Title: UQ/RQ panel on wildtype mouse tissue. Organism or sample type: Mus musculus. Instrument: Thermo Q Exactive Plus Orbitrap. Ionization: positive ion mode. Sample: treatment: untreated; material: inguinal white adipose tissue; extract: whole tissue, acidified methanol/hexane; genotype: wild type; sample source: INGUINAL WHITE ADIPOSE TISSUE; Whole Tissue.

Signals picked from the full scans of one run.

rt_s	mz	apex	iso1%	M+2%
412	613.6	2.0e4	-	-
412	822.8	1.9e4	-	-
412	657.5	1.8e4	-	-
412	659.5	1.8e4	-	-
412	638.6	1.6e4	-	-
412	856.2	1.6e4	40	-
412	833.6	1.4e4	-	-
412	743.5	1.2e4	-	-
412	979.7	9.9e3	-	-
412	754.5	8.8e3	-	-
412	827.7	3.9e4	-	-
412	856.7	1.5e4	-	-
412	874.2	1.1e4	-	-
413	730.6	1.4e4	-	-
413	728.5	1.1e4	-	-
413	771.6	1.4e4	-	-
413	611.6	9.1e3	-	-
414	612.6	4.4e4	49	-
414	615.6	2.6e4	-	-
414	854.2	2.0e4	-	-
414	914.2	1.6e4	82	-
414	833.5	1.1e4	-	-
414	697.6	1.0e4	-	-
415	757.6	1.6e4	-	-
415	823.8	1.4e4	-	-
415	815.6	1.2e4	-	-
415	686.4	2.7e4	-	-
415	610.6	2.2e4	-	-
415	773.6	2.1e4	-	-
415	626.7	1.4e4	52	-
415	624.4	1.2e4	-	-
415	623.4	8.9e3	-	-
416	668.6	2.8e4	-	-
416	769.6	1.7e4	-	-
416	659.5	1.6e4	-	-
416	661.5	1.3e4	-	-
416	646.8	9.1e3	-	-
417	822.8	2.8e4	-	-
417	629.5	2.7e4	-	-
417	888.8	2.0e4	-	-
417	904.7	1.7e4	-	-
417	901.2	1.2e4	83	-
417	656.5	1.3e4	-	-
417	991.7	8.9e3	-	-
418	901.8	2.9e4	-	-
418	628.5	2.5e4	-	-
419	639.6	9.2e3	-	-
420	960.7	1.3e4	-	-
420	699.5	9.5e3	-	-
420	696.7	2.3e4	61	-
420	656.5	1.3e4	-	-
421	877.7	3.2e4	-	-
421	668.6	3.0e4	-	-
421	857.6	2.9e4	-	-
421	610.6	2.3e4	45	-
421	757.6	2.1e4	-	-
421	638.6	2.0e4	-	-
421	659.5	1.8e4	-	-
421	829.6	1.2e4	-	-
421	763.5	1.1e4	-	-
421	714.7	1.0e4	-	-
421	646.7	1.0e4	-	-
421	756.6	9.7e3	-	-
422	686.4	3.1e4	-	-
422	657.5	2.0e4	-	-
422	904.8	1.8e4	-	-
422	614.8	1.3e4	-	-
422	610.2	1.2e4	-	-
422	743.5	1.1e4	-	-
422	835.6	2.2e4	-	-
422	833.6	1.3e4	-	-
423	771.6	1.5e4	-	-
423	851.7	1.4e4	-	-
423	904.7	1.8e4	-	-
423	780.6	9.3e3	-	-
423	782.6	9.1e3	-	-
424	943.7	3.3e4	-	-
424	773.6	2.0e4	-	-
424	757.6	1.7e4	-	-
424	817.6	1.3e4	-	-
425	638.6	2.3e4	-	-
425	878.7	2.1e4	-	-
425	730.6	1.4e4	-	-
425	646.8	1.4e4	-	-
426	857.7	3.3e4	-	-
426	906.8	3.2e4	-	-
426	696.7	2.6e4	-	-
426	795.6	1.5e4	-	-
426	758.6	1.3e4	-	-
426	639.6	1.0e4	-	-
427	610.6	2.2e4	48	-
427	617.5	1.2e4	44	-
427	602.5	1.1e4	-	-
428	853.7	3.8e4	-	-
428	877.7	2.8e4	-	-
428	930.7	2.2e4	-	-
428	626.7	1.8e4	-	-
428	667.5	1.5e4	-	-
428	977.7	1.3e4	-	-
428	628.5	2.3e4	-	-
428	766.5	2.0e4	-	-
428	818.6	1.1e4	-	-
428	972.7	9.8e3	-	-
429	862.8	3.4e4	51	-
429	621.4	2.8e4	-	-
429	629.5	2.6e4	-	-
429	639.4	2.3e4	-	-
429	774.6	1.7e4	-	-
429	757.6	1.6e4	-	-
429	782.7	9.3e3	-	-
430	952.7	3.1e4	-	-
430	616.6	2.3e4	-	-
430	769.6	1.6e4	-	-
430	962.7	1.3e4	-	-
430	646.8	1.2e4	-	-
430	956.7	1.1e4	-	-
430	779.6	1.0e4	-	-
430	958.7	9.9e3	-	-
430	633.6	9.9e3	-	-
430	618.6	8.8e3	-	-
431	697.7	1.5e4	59	-
431	978.7	1.1e4	94	-
431	628.5	2.2e4	-	-
431	856.6	1.9e4	-	-
431	610.2	1.1e4	-	-
431	639.6	1.1e4	-	-
431	864.8	1.0e4	-	-
432	610.6	2.4e4	-	-
432	773.6	2.3e4	-	-
432	783.6	2.1e4	-	-
432	817.6	1.5e4	-	-
432	771.6	1.4e4	-	-
432	656.5	1.2e4	-	-
432	794.6	1.0e4	-	-
432	641.6	9.2e3	-	-
433	874.8	3.3e4	45	-
433	877.7	3.1e4	-	-
433	601.5	3.0e4	-	-
433	943.7	2.9e4	-	-
433	859.7	2.6e4	-	-
433	853.7	2.3e4	-	-
433	971.7	1.3e4	-	-
433	689.5	1.3e4	-	-
433	714.7	1.3e4	-	-
433	852.7	1.1e4	-	-
433	857.7	4.1e4	65	-
433	900.8	2.4e4	-	-
433	659.5	1.6e4	-	-
433	639.6	1.0e4	-	-
433	836.8	9.6e3	-	-
434	668.6	3.1e4	-	-
434	626.7	2.5e4	49	-
434	771.6	1.3e4	-	-
434	601.5	2.4e4	-	-
434	730.6	1.5e4	-	-
436	857.7	3.3e4	-	-
436	829.5	1.3e4	-	-
436	875.8	1.2e4	84	-
436	696.7	2.4e4	-	-
436	877.7	2.0e4	-	-
436	659.5	1.5e4	-	-
436	757.6	1.4e4	-	-
437	943.7	2.3e4	-	-
437	610.6	2.0e4	-	-
437	628.5	2.0e4	-	-
437	829.6	1.4e4	-	-
438	656.5	1.1e4	-	-
438	668.6	2.8e4	-	-
438	658.5	2.2e4	-	-
438	657.5	1.9e4	-	-
438	795.6	1.3e4	-	-
438	602.5	1.1e4	-	-
438	977.7	9.6e3	-	-
438	834.6	9.2e3	-	-
439	965.7	3.0e4	-	-
439	766.5	2.2e4	-	-
439	696.6	2.2e4	58	-
439	700.5	1.0e4	-	-
440	992.7	2.1e4	52	-
440	601.5	2.0e4	44	-
440	757.6	1.9e4	-	-
440	954.8	1.8e4	-	-
440	991.7	1.3e4	-	-
440	706.5	1.1e4	-	-
440	699.4	9.1e3	-	-
441	955.3	1.8e4	82	-
441	815.6	1.4e4	-	-
441	744.6	1.2e4	-	-
441	661.5	1.2e4	-	-
441	933.8	4.2e4	87	-
441	677.5	3.7e4	-	-
441	975.8	2.3e4	71	-
441	780.6	9.3e3	-	-
442	928.8	2.8e4	81	-
442	955.8	2.5e4	-	-
442	601.5	1.9e4	48	-
442	816.6	1.2e4	-	-
442	656.5	8.9e3	-	-
443	612.6	3.8e4	-	-
443	659.5	1.7e4	-	-
